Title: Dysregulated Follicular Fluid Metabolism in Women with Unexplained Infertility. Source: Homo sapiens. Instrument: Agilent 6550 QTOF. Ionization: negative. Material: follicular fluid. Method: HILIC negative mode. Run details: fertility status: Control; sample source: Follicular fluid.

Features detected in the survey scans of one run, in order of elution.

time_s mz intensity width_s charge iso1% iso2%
291 236.7572 4.1e2 12 - - -
293 146.9374 6.3e2 59 - - -
293 192.9904 4.7e2 23 - - -
295 643.1151 8.4e2 80 - - -
295 204.9888 4.5e2 13 - - -
296 227.9016 9.1e2 10 - - -
296 264.9874 3.8e2 14 - - -
297 232.7597 5.8e2 21 - - -
297 121.0268 3.5e2 12 - - -
297 176.8245 2.7e2 8 - - -
298 190.9273 5.5e2 19 - - -
298 198.9215 3.2e2 9 - - -
298 164.9571 2.8e2 6 - - -
299 193.0516 4.1e2 7 - - -
300 321.0004 3.3e2 8 - - -
300 261.8140 3.2e2 9 - - -
300 206.9739 3.1e2 8 - - -
301 205.8379 1.0e3 75 - - -
301 255.2311 8.6e2 33 - - -
301 169.8330 4.5e2 41 - - -
301 209.8330 2.9e2 10 - - -
302 217.8499 3.9e2 14 - - -
303 116.9282 5.9e2 11 - - -
303 171.0173 5.4e2 12 - - -
303 234.7597 5.3e2 52 - - -
303 247.0407 3.1e2 14 - - -
305 230.7646 5.3e2 53 - - -
305 138.8579 3.9e2 7 - - -
307 207.8357 9.6e2 49 - - -
307 119.0329 6.7e2 21 - - -
307 263.8497 4.6e2 20 - - -
308 141.8677 5.1e2 12 - - -
309 163.0028 4.3e2 13 - - -
310 166.9227 5.5e2 8 - - -
310 258.8190 3.8e2 26 - - -
311 171.8324 6.6e2 49 - - -
312 263.8519 4.7e2 31 - - -
312 161.9247 2.4e2 11 - - -
313 161.8433 8.8e2 50 - - -
313 116.9949 4.3e2 36 - - -
314 163.8396 9.1e2 52 - - -
314 119.9144 5.3e2 9 - - -
314 130.0503 4.9e2 35 - - -
315 114.9889 4.2e2 25 - - -
317 207.9305 5.9e2 28 - - -
317 123.0078 3.0e2 12 - - -
319 190.9278 4.5e2 24 - - -
319 121.0292 4.4e2 65 - - -
319 344.9954 2.7e2 12 - - -
320 255.2323 6.9e2 20 - - -
320 283.2643 5.1e2 9 - - -
320 773.1937 3.2e2 12 - - -
321 166.9239 6.3e2 22 - - -
321 163.0029 4.8e2 17 - - -
322 127.0392 4.1e2 33 - - -
323 264.9893 4.8e2 17 - - -
323 218.9860 3.8e2 20 - - -
324 171.0201 4.0e2 10 - - -
325 145.0493 9.7e2 30 - - -
325 156.9268 4.4e2 12 - - -
325 152.9770 4.4e2 11 - - -
325 241.9203 3.9e2 9 - - -
326 177.8442 4.8e2 53 - - -
326 271.9094 4.5e2 8 - - -
326 453.0741 3.3e2 7 - - -
329 165.0380 5.7e2 24 - - -
329 156.8941 3.6e2 14 - - -
331 130.9923 3.3e2 8 - - -
332 228.9897 4.6e2 14 - - -
332 318.9826 2.8e2 9 - - -
333 232.7624 9.5e2 77 - - -
334 234.7603 7.5e2 40 - - -
334 265.8477 3.3e2 13 - - -
334 113.0228 3.3e2 11 - - -
334 104.9270 2.8e2 12 - - -
335 130.9652 1.1e3 79 - - -
335 195.0515 4.4e2 8 - - -
336 269.9146 5.2e2 15 - - -
336 164.9566 2.7e2 14 - - -
337 186.8715 5.9e2 24 - - -
337 207.9271 4.6e2 7 - - -
338 154.9303 6.5e2 54 - - -
338 138.8596 4.7e2 27 - - -
338 261.8102 4.0e2 18 - - -
338 154.9901 3.7e2 14 - - -
339 176.8226 5.9e2 9 - - -
339 119.0333 5.9e2 21 - - -
339 146.9399 5.5e2 11 - - -
339 176.0410 3.7e2 10 - - -
341 220.8452 8.6e2 66 - - -
341 180.9732 5.2e2 13 - - -
341 156.8958 2.5e2 12 - - -
343 222.8424 5.5e2 22 - - -
344 236.9800 3.1e2 11 - - -
345 152.9782 3.7e2 8 - - -
346 263.8481 4.9e2 17 - - -
347 170.9843 4.8e2 14 - - -
347 146.9620 4.6e2 12 - - -
349 161.8433 9.0e2 53 - - -
349 122.0251 4.6e2 10 - - -
